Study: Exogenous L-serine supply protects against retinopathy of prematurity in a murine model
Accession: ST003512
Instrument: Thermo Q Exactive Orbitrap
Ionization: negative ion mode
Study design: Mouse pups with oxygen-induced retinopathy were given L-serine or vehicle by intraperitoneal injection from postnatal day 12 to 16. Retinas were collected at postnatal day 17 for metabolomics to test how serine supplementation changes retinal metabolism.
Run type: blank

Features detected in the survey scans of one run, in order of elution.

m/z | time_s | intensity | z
162.0770 | 755 | 8.8e3 | -
203.0923 | 755 | 8.7e3 | -
135.0548 | 755 | 8.5e3 | -
125.0341 | 755 | 8.2e3 | -
134.0708 | 755 | 8.1e3 | -
230.1033 | 755 | 8.1e3 | -
152.0450 | 755 | 8.1e3 | -
158.0708 | 755 | 7.6e3 | -
97.0393 | 755 | 7.6e3 | -
164.0814 | 755 | 7.6e3 | -
154.9409 | 755 | 7.4e3 | -
199.0611 | 755 | 7.3e3 | -
200.0563 | 755 | 7.2e3 | -
164.0450 | 755 | 7.1e3 | -
243.0987 | 755 | 6.8e3 | -
170.0457 | 755 | 6.7e3 | -
137.0454 | 755 | 6.3e3 | -
182.0456 | 755 | 6.2e3 | -
242.1034 | 755 | 5.9e3 | -
169.0505 | 755 | 5.7e3 | -
255.0987 | 755 | 5.6e3 | -
338.9151 | 755 | 5.1e3 | -
110.0345 | 757 | 2.8e4 | -
81.0445 | 757 | 2.7e4 | -
156.9348 | 757 | 2.5e4 | -
118.9501 | 757 | 1.4e4 | -
178.8828 | 757 | 1.2e4 | -
93.0081 | 757 | 9.8e3 | -
185.0818 | 757 | 8.5e3 | -
212.0927 | 757 | 8.5e3 | -
197.8936 | 757 | 8.1e3 | -
165.0766 | 757 | 8.0e3 | -
226.0721 | 757 | 7.0e3 | -
135.0661 | 757 | 6.2e3 | -
227.1037 | 757 | 5.4e3 | -
241.0830 | 757 | 5.3e3 | -
154.0606 | 758 | 3.3e4 | -
195.9044 | 758 | 1.5e4 | -
147.0283 | 758 | 1.2e4 | -
354.8713 | 758 | 8.8e3 | -
